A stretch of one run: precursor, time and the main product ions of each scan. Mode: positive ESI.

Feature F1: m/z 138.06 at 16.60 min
Mz:68.8822, height:5
Mz:82.0826, height:3
Mz:83.0546, height:7
Mz:90.9656, height:8
Mz:91.9459, height:4
Mz:94.9553, height:4
Mz:95.9737, height:100
Mz:96.9374, height:39
Mz:98.0585, height:5
Mz:105.1180, height:4
Mz:110.0864, height:4
Mz:110.8558, height:2
Mz:119.8508, height:43
Mz:121.0798, height:9

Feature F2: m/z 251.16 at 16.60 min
Mz:120.8759, height:2
Mz:123.0560, height:3
Mz:137.1805, height:3
Mz:162.9667, height:3
Mz:173.1417, height:3
Mz:175.0302, height:2
Mz:177.1031, height:7
Mz:181.0021, height:2
Mz:187.2177, height:6
Mz:189.0748, height:4
Mz:190.9599, height:11
Mz:193.0058, height:12
Mz:195.1046, height:5
Mz:197.1758, height:2
Mz:204.9978, height:14
Mz:207.0233, height:5
Mz:209.0192, height:13
Mz:215.0485, height:7
Mz:221.0514, height:4
Mz:223.1680, height:11
Mz:230.2276, height:2
Mz:233.1132, height:100

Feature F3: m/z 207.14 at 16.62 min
Mz:118.9751, height:2
Mz:133.0284, height:2
Mz:136.9897, height:3
Mz:146.9690, height:7
Mz:149.1093, height:7
Mz:161.0743, height:9
Mz:163.0376, height:3
Mz:165.0881, height:100
Mz:171.1134, height:2
Mz:179.1082, height:5
Mz:189.1094, height:41
Mz:189.9771, height:4

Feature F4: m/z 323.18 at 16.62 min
Mz:133.0158, height:3
Mz:177.0591, height:4
Mz:195.0762, height:6
Mz:199.0990, height:3
Mz:216.9661, height:3
Mz:221.1048, height:3
Mz:238.9267, height:5
Mz:245.1721, height:3
Mz:249.0334, height:6
Mz:259.0489, height:6
Mz:261.0431, height:4
Mz:263.0295, height:11
Mz:269.1538, height:6
Mz:277.0991, height:21
Mz:279.3299, height:6
Mz:281.2029, height:4
Mz:287.1001, height:21
Mz:290.9755, height:5
Mz:295.2386, height:6
Mz:305.1250, height:100
Mz:306.2092, height:7
Mz:323.1753, height:8

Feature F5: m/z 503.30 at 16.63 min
Mz:334.0140, height:3
Mz:375.0667, height:10
Mz:376.2076, height:3
Mz:403.2512, height:2
Mz:411.5064, height:2
Mz:421.1584, height:4
Mz:425.3271, height:2
Mz:429.0812, height:3
Mz:439.1265, height:6
Mz:441.2412, height:4
Mz:443.3632, height:6
Mz:445.3532, height:4
Mz:449.1658, height:6
Mz:457.2032, height:10
Mz:458.0791, height:3
Mz:459.3504, height:5
Mz:467.1246, height:15
Mz:470.9103, height:3
Mz:485.0245, height:100
Mz:485.5501, height:8
Mz:486.1964, height:8
Mz:493.6507, height:3

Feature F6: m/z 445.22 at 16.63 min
Mz:317.0771, height:8
Mz:329.2323, height:5
Mz:341.0273, height:4
Mz:357.2891, height:3
Mz:367.0753, height:3
Mz:369.2175, height:4
Mz:381.1503, height:4
Mz:383.4595, height:3
Mz:385.1360, height:6
Mz:386.1528, height:4
Mz:391.1417, height:5
Mz:398.7033, height:7
Mz:399.2730, height:12
Mz:400.2354, height:3
Mz:401.1129, height:10
Mz:403.2204, height:3
Mz:409.0344, height:15
Mz:410.0321, height:3
Mz:417.1349, height:4
Mz:426.0161, height:9
Mz:427.1215, height:100
Mz:428.0443, height:5

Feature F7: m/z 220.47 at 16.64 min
Mz:133.0438, height:6
Mz:147.0308, height:12
Mz:160.0106, height:11
Mz:161.0653, height:10
Mz:162.1281, height:8
Mz:163.0223, height:8
Mz:165.1606, height:8
Mz:174.1920, height:18
Mz:175.0966, height:10
Mz:176.2266, height:7
Mz:177.1701, height:12
Mz:178.0003, height:23
Mz:179.1496, height:35
Mz:184.1401, height:9
Mz:192.0856, height:19
Mz:193.2162, height:31
Mz:199.9972, height:6
Mz:202.0030, height:100
Mz:203.0604, height:87
Mz:204.0422, height:8
Mz:205.2030, height:7
Mz:206.1305, height:11

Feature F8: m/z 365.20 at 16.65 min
Mz:201.0715, height:2
Mz:236.9797, height:3
Mz:238.0710, height:3
Mz:283.1762, height:2
Mz:287.0071, height:2
Mz:301.1483, height:5
Mz:305.2025, height:4
Mz:311.1635, height:3
Mz:319.0875, height:22
Mz:320.1803, height:6
Mz:328.7554, height:3
Mz:329.2875, height:14
Mz:332.9231, height:4
Mz:335.1397, height:3
Mz:337.1574, height:3
Mz:346.2055, height:6
Mz:347.0498, height:100
Mz:347.9640, height:6

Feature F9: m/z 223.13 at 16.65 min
Mz:85.0057, height:6
Mz:122.9428, height:2
Mz:125.0818, height:3
Mz:135.0593, height:5
Mz:138.9818, height:33
Mz:148.9484, height:75
Mz:151.0467, height:3
Mz:153.0185, height:2
Mz:159.1775, height:4
Mz:163.0674, height:17
Mz:165.0426, height:7
Mz:167.2057, height:4
Mz:177.0537, height:14
Mz:178.1225, height:3
Mz:179.0551, height:5
Mz:181.2096, height:14
Mz:182.1295, height:2
Mz:187.2045, height:7
Mz:195.0074, height:9
Mz:205.0668, height:100
Mz:206.1977, height:3
Mz:208.0141, height:2

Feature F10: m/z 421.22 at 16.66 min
Mz:263.2292, height:3
Mz:275.2216, height:3
Mz:294.0365, height:44
Mz:305.1231, height:4
Mz:329.2234, height:3
Mz:333.3706, height:4
Mz:338.9908, height:4
Mz:347.3002, height:2
Mz:357.1805, height:3
Mz:359.3890, height:4
Mz:361.2172, height:6
Mz:367.0886, height:4
Mz:375.2342, height:10
Mz:376.2232, height:4
Mz:377.2784, height:4
Mz:384.2021, height:2
Mz:385.1510, height:17
Mz:389.3251, height:3
Mz:392.9692, height:4
Mz:402.3118, height:4
Mz:403.1156, height:100
Mz:404.0395, height:8

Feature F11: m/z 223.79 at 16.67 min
Mz:84.8898, height:6
Mz:120.9200, height:3
Mz:135.0790, height:3
Mz:139.0814, height:35
Mz:149.0033, height:61
Mz:150.0540, height:6
Mz:151.0586, height:3
Mz:163.0613, height:17
Mz:164.1012, height:5
Mz:164.9797, height:23
Mz:167.0841, height:5
Mz:176.9975, height:16
Mz:178.0782, height:8
Mz:178.9853, height:4
Mz:180.1277, height:4
Mz:181.1574, height:8
Mz:182.9885, height:5
Mz:187.0950, height:9
Mz:195.0954, height:8
Mz:195.9077, height:5
Mz:204.9928, height:100
Mz:206.0242, height:33

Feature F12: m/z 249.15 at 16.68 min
Mz:147.1402, height:3
Mz:151.0794, height:3
Mz:161.0381, height:6
Mz:163.1237, height:2
Mz:175.1677, height:6
Mz:177.0657, height:3
Mz:185.0540, height:4
Mz:187.1357, height:5
Mz:189.0209, height:15
Mz:190.9987, height:5
Mz:193.0618, height:5
Mz:203.0869, height:22
Mz:205.0902, height:5
Mz:207.1012, height:8
Mz:213.1867, height:8
Mz:217.0389, height:5
Mz:221.0043, height:6
Mz:231.0900, height:100
Mz:234.1775, height:3

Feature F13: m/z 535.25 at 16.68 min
Mz:407.2269, height:4
Mz:408.3575, height:3
Mz:417.4668, height:3
Mz:430.9123, height:2
Mz:434.4068, height:3
Mz:453.2237, height:5
Mz:471.1599, height:7
Mz:472.1525, height:2
Mz:475.1859, height:3
Mz:481.3238, height:8
Mz:489.0968, height:15
Mz:490.0874, height:5
Mz:490.7364, height:3
Mz:491.3873, height:4
Mz:498.2145, height:3
Mz:499.2200, height:19
Mz:500.2421, height:4
Mz:506.4203, height:3
Mz:507.3409, height:6
Mz:516.2374, height:12
Mz:517.1049, height:100
Mz:518.0969, height:12

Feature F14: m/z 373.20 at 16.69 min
Mz:227.1202, height:2
Mz:235.2632, height:3
Mz:291.1309, height:2
Mz:293.1859, height:3
Mz:301.0511, height:3
Mz:309.2267, height:7
Mz:311.2662, height:3
Mz:313.0357, height:6
Mz:315.1898, height:3
Mz:319.2018, height:3
Mz:326.1635, height:2
Mz:327.1054, height:22
Mz:328.0139, height:4
Mz:329.2813, height:6
Mz:331.2145, height:4
Mz:337.1289, height:16
Mz:338.1822, height:2
Mz:341.1276, height:6
Mz:345.2159, height:7
Mz:354.2116, height:10
Mz:355.1425, height:100
Mz:356.0463, height:10

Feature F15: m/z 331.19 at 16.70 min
Mz:187.1471, height:2
Mz:199.1294, height:3
Mz:203.0351, height:27
Mz:225.1616, height:2
Mz:227.1010, height:3
Mz:239.1726, height:4
Mz:241.2345, height:3
Mz:243.2457, height:3
Mz:255.1534, height:2
Mz:257.2986, height:3
Mz:267.1700, height:11
Mz:269.3191, height:3
Mz:271.1920, height:8
Mz:275.1039, height:3
Mz:285.1253, height:16
Mz:287.1793, height:6
Mz:289.2396, height:2
Mz:295.1605, height:17
Mz:299.2210, height:4
Mz:301.2238, height:2
Mz:303.2549, height:4
Mz:313.1255, height:100

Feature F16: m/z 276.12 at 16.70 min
Mz:134.0723, height:25
Mz:179.9514, height:5
Mz:188.0011, height:3
Mz:190.0242, height:5
Mz:202.1367, height:4
Mz:206.1541, height:4
Mz:215.0692, height:4
Mz:216.1033, height:6
Mz:217.1251, height:8
Mz:219.0182, height:4
Mz:229.2150, height:4
Mz:230.1683, height:26
Mz:231.2547, height:12
Mz:232.0714, height:11
Mz:233.0175, height:5
Mz:234.1522, height:15
Mz:240.0066, height:9
Mz:241.2944, height:4
Mz:248.0837, height:24
Mz:257.1491, height:14
Mz:258.0697, height:100
Mz:259.0482, height:14

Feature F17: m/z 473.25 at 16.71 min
Mz:295.2129, height:2
Mz:299.0961, height:2
Mz:327.2501, height:5
Mz:345.0618, height:6
Mz:346.1349, height:3
Mz:349.2004, height:2
Mz:385.0108, height:4
Mz:395.1497, height:2
Mz:401.2528, height:2
Mz:409.2619, height:8
Mz:410.2265, height:3
Mz:413.0457, height:6
Mz:419.0355, height:5
Mz:426.3275, height:6
Mz:427.1411, height:13
Mz:427.9783, height:5
Mz:429.1935, height:8
Mz:437.1820, height:24
Mz:440.4351, height:2
Mz:454.1549, height:18
Mz:455.1026, height:100
Mz:456.2289, height:8

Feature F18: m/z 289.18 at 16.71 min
Mz:173.1322, height:2
Mz:175.2182, height:2
Mz:185.2212, height:3
Mz:187.1077, height:6
Mz:189.1949, height:2
Mz:197.1411, height:2
Mz:201.0404, height:3
Mz:206.8956, height:2
Mz:213.1183, height:2
Mz:215.1245, height:5
Mz:225.2260, height:5
Mz:227.1822, height:5
Mz:229.0860, height:10
Mz:231.0707, height:3
Mz:233.1992, height:3
Mz:243.0800, height:23
Mz:245.1434, height:9
Mz:247.1192, height:3
Mz:253.0724, height:15
Mz:259.0742, height:2
Mz:261.1084, height:7
Mz:271.0832, height:100

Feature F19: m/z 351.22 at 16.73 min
Mz:223.0826, height:3
Mz:263.2184, height:2
Mz:275.1174, height:3
Mz:281.2675, height:3
Mz:287.1423, height:5
Mz:289.0881, height:3
Mz:291.0536, height:9
Mz:293.1393, height:4
Mz:297.1555, height:3
Mz:303.1960, height:2
Mz:305.1283, height:13
Mz:306.2398, height:2
Mz:307.1632, height:5
Mz:315.0986, height:22
Mz:319.2104, height:3
Mz:323.0721, height:3
Mz:332.1292, height:3
Mz:333.0466, height:100
Mz:334.1808, height:4

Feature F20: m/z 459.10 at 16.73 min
Mz:295.2218, height:7
Mz:313.0818, height:11
Mz:313.9962, height:3
Mz:331.2652, height:5
Mz:377.0866, height:4
Mz:381.3531, height:4
Mz:384.1662, height:3
Mz:395.2144, height:13
Mz:397.3528, height:5
Mz:399.1237, height:4
Mz:405.2748, height:4
Mz:412.3138, height:4
Mz:413.2650, height:11
Mz:414.0730, height:5
Mz:415.3282, height:6
Mz:422.1718, height:4
Mz:423.1219, height:20
Mz:429.2575, height:4
Mz:439.8567, height:4
Mz:440.3594, height:28
Mz:441.1405, height:100
Mz:442.0960, height:7

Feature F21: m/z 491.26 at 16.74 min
Mz:210.9549, height:2
Mz:289.2156, height:3
Mz:345.2040, height:3
Mz:363.1864, height:4
Mz:364.2805, height:3
Mz:403.1505, height:4
Mz:409.1143, height:2
Mz:426.7141, height:2
Mz:427.3050, height:3
Mz:428.2318, height:4
Mz:429.1836, height:3
Mz:431.1433, height:7
Mz:437.2097, height:6
Mz:441.0956, height:2
Mz:443.0779, height:3
Mz:445.1753, height:11
Mz:446.1446, height:2
Mz:447.3313, height:10
Mz:455.1164, height:25
Mz:456.1181, height:4
Mz:473.1096, height:100
Mz:474.1907, height:6

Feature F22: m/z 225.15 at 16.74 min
Mz:84.9851, height:3
Mz:95.0145, height:4
Mz:109.0311, height:8
Mz:122.9619, height:7
Mz:127.0733, height:8
Mz:137.0683, height:5
Mz:149.1495, height:3
Mz:161.0946, height:2
Mz:165.0190, height:15
Mz:167.1291, height:4
Mz:168.9557, height:4
Mz:179.1649, height:15
Mz:180.0396, height:2
Mz:181.1713, height:5
Mz:183.1335, height:12
Mz:183.9631, height:3
Mz:189.2443, height:14
Mz:197.1095, height:18
Mz:206.1455, height:8
Mz:207.0102, height:100
Mz:208.1441, height:5
Mz:209.7833, height:3

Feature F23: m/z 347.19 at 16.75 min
Mz:205.1413, height:2
Mz:219.1445, height:2
Mz:269.2523, height:3
Mz:283.1697, height:6
Mz:285.2287, height:3
Mz:287.2009, height:3
Mz:289.1727, height:3
Mz:291.1245, height:2
Mz:293.0816, height:3
Mz:301.1004, height:13
Mz:303.2449, height:3
Mz:311.0700, height:14
Mz:315.1274, height:2
Mz:317.2547, height:3
Mz:319.1460, height:3
Mz:329.0554, height:100
Mz:330.0477, height:3

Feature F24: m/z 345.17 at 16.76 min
Mz:228.9634, height:2
Mz:246.9549, height:3
Mz:252.9551, height:2
Mz:257.1354, height:3
Mz:263.0882, height:3
Mz:269.1496, height:2
Mz:271.2433, height:5
Mz:273.2169, height:3
Mz:281.2256, height:7
Mz:283.1113, height:3
Mz:285.1290, height:6
Mz:287.1064, height:4
Mz:291.1089, height:3
Mz:299.0247, height:11
Mz:301.2444, height:7
Mz:309.1938, height:13
Mz:313.0693, height:4
Mz:315.1656, height:2
Mz:317.3022, height:2
Mz:326.3225, height:6
Mz:327.1143, height:100
Mz:328.0605, height:5

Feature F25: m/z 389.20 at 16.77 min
Mz:175.0638, height:2
Mz:209.0446, height:5
Mz:261.0984, height:5
Mz:262.1151, height:4
Mz:311.1592, height:2
Mz:313.1625, height:4
Mz:325.1135, height:5
Mz:327.1694, height:6
Mz:329.0349, height:4
Mz:331.1861, height:6
Mz:335.1427, height:3
Mz:339.1022, height:2
Mz:341.3567, height:2
Mz:343.1031, height:14
Mz:344.3326, height:3
Mz:345.1824, height:9
Mz:348.2093, height:4
Mz:353.0427, height:20
Mz:356.7740, height:2
Mz:361.1859, height:9
Mz:371.0546, height:100
Mz:389.2006, height:17

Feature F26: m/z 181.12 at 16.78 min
Mz:80.9110, height:4
Mz:93.0730, height:2
Mz:94.9948, height:14
Mz:107.0276, height:23
Mz:119.0846, height:5
Mz:121.0379, height:13
Mz:123.0902, height:8
Mz:125.1012, height:6
Mz:135.0105, height:100
Mz:137.0937, height:3
Mz:139.0279, height:16
Mz:145.0238, height:20
Mz:153.1245, height:6
Mz:163.0694, height:90
Mz:163.9303, height:3
Mz:165.9624, height:5

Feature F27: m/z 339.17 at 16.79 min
Mz:236.0882, height:4
Mz:261.3090, height:3
Mz:275.1492, height:2
Mz:279.1230, height:2
Mz:293.0430, height:5
Mz:296.0803, height:2
Mz:297.2282, height:3
Mz:303.1361, height:8
Mz:306.1639, height:2
Mz:307.0870, height:2
Mz:309.1368, height:8
Mz:311.0683, height:2
Mz:320.2144, height:3
Mz:321.1295, height:37
Mz:322.0967, height:3
Mz:323.1081, height:6
Mz:324.1497, height:100
Mz:325.1245, height:21

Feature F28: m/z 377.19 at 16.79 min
Mz:231.1286, height:5
Mz:249.0936, height:4
Mz:253.1024, height:2
Mz:263.0609, height:2
Mz:264.2101, height:2
Mz:274.9432, height:2
Mz:299.0930, height:5
Mz:303.2282, height:3
Mz:312.2776, height:2
Mz:313.2654, height:5
Mz:315.1782, height:5
Mz:317.1647, height:6
Mz:328.9420, height:2
Mz:331.1473, height:18
Mz:332.2773, height:3
Mz:333.0704, height:7
Mz:341.1313, height:25
Mz:345.1079, height:4
Mz:349.1124, height:3
Mz:358.1070, height:24
Mz:359.0705, height:100
Mz:360.0626, height:4

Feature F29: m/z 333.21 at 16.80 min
Mz:215.1200, height:3
Mz:219.1785, height:2
Mz:251.2135, height:2
Mz:255.1728, height:3
Mz:259.2358, height:3
Mz:269.0374, height:5
Mz:271.1703, height:4
Mz:273.2410, height:6
Mz:275.1042, height:2
Mz:277.1875, height:3
Mz:287.1251, height:15
Mz:288.1835, height:2
Mz:289.1788, height:4
Mz:291.1411, height:4
Mz:297.1490, height:17
Mz:301.2586, height:4
Mz:303.1827, height:2
Mz:305.1833, height:3
Mz:315.1349, height:100
Mz:315.9960, height:3

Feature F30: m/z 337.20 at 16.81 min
Mz:151.0439, height:16
Mz:159.1805, height:2
Mz:189.1414, height:8
Mz:198.1761, height:4
Mz:207.1694, height:17
Mz:209.1855, height:4
Mz:216.9732, height:5
Mz:230.9935, height:5
Mz:233.1914, height:2
Mz:235.0629, height:100
Mz:249.0177, height:6
Mz:259.0679, height:4
Mz:263.0480, height:3
Mz:273.0954, height:4
Mz:277.1248, height:8
Mz:281.1507, height:3
Mz:287.2168, height:5
Mz:291.1478, height:10
Mz:293.1078, height:3
Mz:301.1209, height:12
Mz:305.1660, height:27
Mz:319.0651, height:75

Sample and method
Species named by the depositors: Coral reef sea water
Mass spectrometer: 7T LTQ FT Ultra, Thermo Fisher Scientific
Material: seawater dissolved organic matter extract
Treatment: off reef seawater
Method: reverse phase LC, positive ESI, FT-ICR
Setting: near-shore hard bottom reef
Dataset: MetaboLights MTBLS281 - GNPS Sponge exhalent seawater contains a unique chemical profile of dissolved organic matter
